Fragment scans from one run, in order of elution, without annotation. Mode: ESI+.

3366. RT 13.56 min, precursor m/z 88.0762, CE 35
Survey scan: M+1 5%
strong (>30%): 88.0762
medium (5-30%): 70.0658

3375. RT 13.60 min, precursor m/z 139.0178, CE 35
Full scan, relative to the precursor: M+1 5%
strong (>30%): 56.9655
medium (5-30%): 59.9251 62.0214 73.9275 94.9459 97.0657 98.0971 102.0599 111.0923 121.0402 121.1018

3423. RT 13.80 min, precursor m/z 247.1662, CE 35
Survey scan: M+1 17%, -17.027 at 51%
strong (>30%): 124.0871
weak (<5%): 65.0401 87.9373 148.0875

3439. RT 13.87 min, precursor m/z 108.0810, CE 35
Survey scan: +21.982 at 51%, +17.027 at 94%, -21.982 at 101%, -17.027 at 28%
strong (>30%): 108.0811
weak (<5%): 74.9534 93.0581

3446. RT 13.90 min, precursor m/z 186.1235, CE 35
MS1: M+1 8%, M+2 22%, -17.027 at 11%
strong (>30%): 186.1243
weak (<5%): 81.0706 121.9664 123.0805 123.1173 133.1008 140.1180 144.0639 151.0760

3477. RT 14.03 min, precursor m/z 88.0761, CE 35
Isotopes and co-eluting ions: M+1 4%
strong (>30%): 88.0762
medium (5-30%): 70.0658

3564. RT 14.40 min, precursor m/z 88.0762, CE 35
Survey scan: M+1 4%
strong (>30%): 88.0762
medium (5-30%): 70.0658

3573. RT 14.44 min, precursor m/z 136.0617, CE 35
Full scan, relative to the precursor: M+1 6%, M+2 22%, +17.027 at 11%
strong (>30%): 95.0608 136.0618
weak (<5%): 59.0859 91.0548

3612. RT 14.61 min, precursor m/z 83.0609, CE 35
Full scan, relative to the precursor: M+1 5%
strong (>30%): 83.0610
weak (<5%): 56.0503 57.0256 59.0499 75.0761

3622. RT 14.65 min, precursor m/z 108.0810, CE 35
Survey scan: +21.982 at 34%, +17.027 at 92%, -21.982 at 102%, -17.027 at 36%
strong (>30%): 108.0811
weak (<5%): 60.0205 77.9790

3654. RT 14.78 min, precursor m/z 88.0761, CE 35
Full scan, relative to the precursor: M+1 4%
strong (>30%): 88.0762
medium (5-30%): 70.0658

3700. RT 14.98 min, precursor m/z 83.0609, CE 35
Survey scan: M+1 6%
strong (>30%): 83.0609
weak (<5%): 54.6571 55.3414 74.9596

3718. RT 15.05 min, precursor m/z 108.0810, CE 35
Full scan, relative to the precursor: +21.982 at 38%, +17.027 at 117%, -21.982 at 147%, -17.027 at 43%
strong (>30%): 108.0811
weak (<5%): 52.8405 83.8067 88.7585

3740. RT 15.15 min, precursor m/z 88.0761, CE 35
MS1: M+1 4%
strong (>30%): 88.0762
medium (5-30%): 70.0658

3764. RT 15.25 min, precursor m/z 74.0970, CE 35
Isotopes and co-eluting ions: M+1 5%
strong (>30%): 74.0970
weak (<5%): 57.0707

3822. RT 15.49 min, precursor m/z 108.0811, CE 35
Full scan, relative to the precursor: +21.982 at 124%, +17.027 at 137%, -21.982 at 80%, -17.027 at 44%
strong (>30%): 108.0811
weak (<5%): 51.8629 52.2636 56.7791 57.0930 59.7271 62.8289 76.5247 83.0689 93.4502

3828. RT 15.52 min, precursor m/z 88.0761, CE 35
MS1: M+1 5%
strong (>30%): 88.0762
medium (5-30%): 70.0658

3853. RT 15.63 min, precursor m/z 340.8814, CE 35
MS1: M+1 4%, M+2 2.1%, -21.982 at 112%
strong (>30%): 128.9536
weak (<5%): 234.9177

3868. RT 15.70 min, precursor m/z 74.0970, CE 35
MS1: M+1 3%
strong (>30%): 74.0971
weak (<5%): 57.0705

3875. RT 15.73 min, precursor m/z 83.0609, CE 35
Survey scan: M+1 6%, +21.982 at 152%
strong (>30%): 83.0609
weak (<5%): 54.9036 55.2802 57.0333 63.4447

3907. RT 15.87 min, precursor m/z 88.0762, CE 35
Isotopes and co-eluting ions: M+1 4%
strong (>30%): 88.0762
medium (5-30%): 70.0658

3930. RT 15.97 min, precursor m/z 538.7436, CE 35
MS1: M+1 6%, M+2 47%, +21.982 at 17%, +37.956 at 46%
strong (>30%): 176.8753
medium (5-30%): 314.7874
weak (<5%): 178.8731

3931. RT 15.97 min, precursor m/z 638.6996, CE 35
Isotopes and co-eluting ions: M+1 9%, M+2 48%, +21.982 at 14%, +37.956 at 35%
strong (>30%): 176.8753
medium (5-30%): 314.7874
weak (<5%): 452.7003

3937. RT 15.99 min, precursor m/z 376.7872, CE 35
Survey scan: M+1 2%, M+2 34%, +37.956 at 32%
strong (>30%): 176.8753

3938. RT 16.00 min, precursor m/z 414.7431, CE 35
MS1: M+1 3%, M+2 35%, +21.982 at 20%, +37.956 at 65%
strong (>30%): 176.8753
weak (<5%): 314.7862

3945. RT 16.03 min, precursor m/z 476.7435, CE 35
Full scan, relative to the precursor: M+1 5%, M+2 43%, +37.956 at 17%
strong (>30%): 176.8753
medium (5-30%): 314.7874

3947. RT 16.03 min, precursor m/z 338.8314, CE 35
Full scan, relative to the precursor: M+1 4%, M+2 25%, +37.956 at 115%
strong (>30%): 176.8753
medium (5-30%): 94.9300

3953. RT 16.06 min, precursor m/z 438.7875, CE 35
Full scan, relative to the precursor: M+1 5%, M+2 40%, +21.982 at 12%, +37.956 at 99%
strong (>30%): 176.8753
weak (<5%): 178.8735

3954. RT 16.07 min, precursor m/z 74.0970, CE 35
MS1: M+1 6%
strong (>30%): 74.0971
weak (<5%): 57.0705

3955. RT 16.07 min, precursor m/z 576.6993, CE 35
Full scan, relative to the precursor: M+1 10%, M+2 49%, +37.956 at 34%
strong (>30%): 176.8753
medium (5-30%): 314.7873
weak (<5%): 178.8733

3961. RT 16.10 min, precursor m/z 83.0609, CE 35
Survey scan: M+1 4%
strong (>30%): 83.0609
weak (<5%): 58.2728 59.2374 70.5096 73.8057 73.8665 74.0604 77.6704

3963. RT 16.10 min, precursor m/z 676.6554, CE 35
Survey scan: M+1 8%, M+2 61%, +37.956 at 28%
strong (>30%): 176.8753 452.6996
medium (5-30%): 314.7873

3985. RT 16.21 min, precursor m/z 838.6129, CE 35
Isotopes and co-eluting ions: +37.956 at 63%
strong (>30%): 176.8752 452.6994
medium (5-30%): 314.7888 590.6119
weak (<5%): 77.0977 86.0567 88.8810 226.9639 266.1172

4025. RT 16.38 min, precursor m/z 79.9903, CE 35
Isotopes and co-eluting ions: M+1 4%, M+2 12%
strong (>30%): 61.4534 63.3432 78.2428

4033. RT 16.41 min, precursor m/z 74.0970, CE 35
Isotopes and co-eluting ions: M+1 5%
strong (>30%): 74.0971
weak (<5%): 57.0706

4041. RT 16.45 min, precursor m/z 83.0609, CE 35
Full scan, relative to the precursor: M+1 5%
strong (>30%): 83.0609
weak (<5%): 53.0029 71.0548

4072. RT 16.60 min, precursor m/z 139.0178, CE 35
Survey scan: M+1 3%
strong (>30%): 56.9656 121.0400
medium (5-30%): 94.9303 95.0246 97.0656 97.0767 97.9918 121.1010

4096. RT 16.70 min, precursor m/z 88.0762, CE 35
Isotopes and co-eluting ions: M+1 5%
strong (>30%): 88.0762
medium (5-30%): 70.0658

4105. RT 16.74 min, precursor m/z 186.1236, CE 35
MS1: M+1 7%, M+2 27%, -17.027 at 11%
strong (>30%): 186.1243
medium (5-30%): 121.9664 144.9824
weak (<5%): 50.0204 62.9298 81.0706 123.0807 123.1172 128.9543 140.1180 144.9274 151.0758 164.0133

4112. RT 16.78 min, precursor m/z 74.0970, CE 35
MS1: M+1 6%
strong (>30%): 74.0971
weak (<5%): 57.0705

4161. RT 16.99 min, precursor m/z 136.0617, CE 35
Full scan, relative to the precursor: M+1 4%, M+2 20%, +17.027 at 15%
strong (>30%): 95.0607 136.0618
weak (<5%): 91.0548

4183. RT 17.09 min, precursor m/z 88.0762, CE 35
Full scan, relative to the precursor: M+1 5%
strong (>30%): 88.0762
medium (5-30%): 70.0658

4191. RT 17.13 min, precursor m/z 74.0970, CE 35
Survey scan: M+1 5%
strong (>30%): 74.0970
weak (<5%): 57.0708

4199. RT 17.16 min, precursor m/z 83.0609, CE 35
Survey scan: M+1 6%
strong (>30%): 83.0609
weak (<5%): 52.3906 52.8146 61.4447 61.6735 64.7681 67.1469 72.6098 73.6054 77.5600

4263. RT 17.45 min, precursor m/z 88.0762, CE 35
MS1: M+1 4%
strong (>30%): 88.0762
medium (5-30%): 70.0658

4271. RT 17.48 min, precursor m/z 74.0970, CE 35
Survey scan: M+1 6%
strong (>30%): 74.0970
weak (<5%): 57.0707

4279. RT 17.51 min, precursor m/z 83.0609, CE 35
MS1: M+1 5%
strong (>30%): 83.0610
weak (<5%): 56.0501 71.5893

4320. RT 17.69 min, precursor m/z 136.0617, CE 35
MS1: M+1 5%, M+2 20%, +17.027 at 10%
strong (>30%): 95.0609 136.0618
medium (5-30%): 91.0547
weak (<5%): 93.0577 108.0811

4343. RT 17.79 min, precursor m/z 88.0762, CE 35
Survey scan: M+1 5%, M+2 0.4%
strong (>30%): 88.0762
medium (5-30%): 70.0658

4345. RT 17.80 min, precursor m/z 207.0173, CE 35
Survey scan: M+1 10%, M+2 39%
strong (>30%): 115.9644 133.9748 165.1135
medium (5-30%): 73.0655 97.9416 100.0252 118.0351 120.0807 124.0873 143.0307 148.0871 156.9907 158.0116 166.0977
weak (<5%): 124.1174

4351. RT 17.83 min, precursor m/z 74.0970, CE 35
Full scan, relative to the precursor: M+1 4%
strong (>30%): 74.0971
weak (<5%): 57.0708

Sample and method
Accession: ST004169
